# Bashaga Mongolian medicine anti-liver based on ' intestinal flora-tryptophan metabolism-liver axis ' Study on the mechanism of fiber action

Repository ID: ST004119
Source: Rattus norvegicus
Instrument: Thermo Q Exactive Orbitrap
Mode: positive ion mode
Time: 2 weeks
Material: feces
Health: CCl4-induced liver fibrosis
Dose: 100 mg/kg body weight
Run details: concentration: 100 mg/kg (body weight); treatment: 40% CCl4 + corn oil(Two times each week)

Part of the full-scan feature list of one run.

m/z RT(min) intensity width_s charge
330.337 6.52 9.5e5 9 1
146.060 6.52 8.1e5 15 -
162.055 6.52 6.4e5 17 -
208.060 6.52 5.3e5 22 -
305.211 6.52 5.2e5 9 -
457.254 6.52 4.3e5 22 1
620.319 6.52 4.1e5 15 -
580.327 6.52 3.4e5 13 -
440.360 6.52 2.8e5 15 -
191.107 6.52 1.9e5 24 -
201.235 6.52 1.7e5 17 -
299.258 6.55 1.5e6 9 -
441.281 6.55 1.2e6 11 -
390.321 6.55 1.1e6 15 1
615.363 6.55 3.3e5 9 -
401.305 6.55 2.0e5 15 -
281.138 6.55 1.9e5 9 -
479.236 6.55 1.7e5 11 -
518.324 6.55 1.6e5 13 -
337.235 6.59 1.3e6 17 -
437.193 6.59 1.3e6 9 1
432.238 6.59 7.5e5 9 -
460.269 6.59 5.9e5 9 -
280.235 6.59 3.7e5 20 -
165.091 6.59 3.5e5 13 -
347.221 6.59 3.2e5 9 -
320.295 6.59 2.9e5 9 -
533.292 6.59 2.2e5 13 -
274.274 6.59 2.1e5 67 -
353.352 6.59 2.1e5 9 -
341.170 6.59 1.6e5 11 -
434.336 6.59 1.4e5 13 -
499.340 6.62 7.4e5 13 1
181.122 6.62 2.8e5 11 -
493.293 6.62 2.8e5 15 -
323.258 6.62 1.8e5 15 -
155.994 6.62 1.7e5 37 -
389.269 6.66 1.4e6 11 1
448.325 6.66 1.2e6 11 1
424.342 6.66 1.0e6 9 -
268.300 6.66 3.1e5 11 -
403.247 6.66 2.2e5 15 -
225.185 6.66 2.2e5 11 -
412.254 6.66 1.7e5 9 -
515.276 6.66 1.5e5 13 -
140.951 6.66 1.3e5 41 -
427.284 6.66 1.3e5 20 -
497.324 6.70 1.3e6 75 -
630.405 6.70 1.2e6 11 1
295.190 6.70 1.0e6 9 -
410.266 6.70 6.5e5 13 -
445.304 6.70 5.4e5 15 1
335.219 6.70 4.7e5 22 -
488.317 6.70 4.5e5 9 -
417.336 6.70 4.1e5 11 -
599.392 6.70 4.0e5 9 -
200.228 6.70 4.0e5 86 -
281.295 6.70 2.9e5 11 -
700.410 6.70 2.8e5 32 -
242.284 6.70 2.5e5 39 -
315.232 6.70 2.4e5 13 -
338.238 6.70 2.4e5 15 -
251.200 6.70 1.8e5 13 -
443.240 6.70 1.4e5 15 -
485.289 6.70 1.3e5 15 -
314.305 6.73 1.7e6 11 1
297.242 6.73 1.6e6 20 1
219.138 6.73 1.3e6 15 1
482.363 6.73 6.4e5 9 -
227.179 6.73 5.0e5 15 -
287.200 6.73 3.5e5 15 -
345.243 6.73 3.1e5 17 -
327.232 6.73 2.2e5 17 -
528.373 6.73 2.1e5 9 -
405.311 6.77 6.3e5 15 -
399.289 6.77 5.9e5 13 -
445.277 6.77 5.2e5 15 -
296.230 6.77 1.7e5 32 -
189.164 6.81 1.6e6 17 -
462.259 6.81 1.5e6 11 1
542.317 6.81 1.4e6 11 -
300.289 6.81 1.3e6 11 -
452.277 6.81 1.1e6 17 1
422.266 6.81 9.2e5 11 1
358.331 6.81 7.5e5 9 -
231.174 6.81 7.0e5 15 -
476.373 6.81 6.9e5 9 -
317.174 6.81 6.4e5 9 -
341.247 6.81 6.0e5 15 -
337.252 6.81 5.0e5 9 -
185.132 6.81 4.7e5 13 -
387.253 6.81 4.3e5 13 -
774.411 6.81 3.6e5 20 1
273.185 6.81 3.0e5 15 -
225.148 6.81 3.0e5 11 -
547.271 6.81 3.0e5 13 -
325.273 6.81 2.3e5 9 -
456.355 6.81 2.3e5 30 -
513.318 6.81 2.2e5 19 -
239.164 6.81 2.0e5 28 -
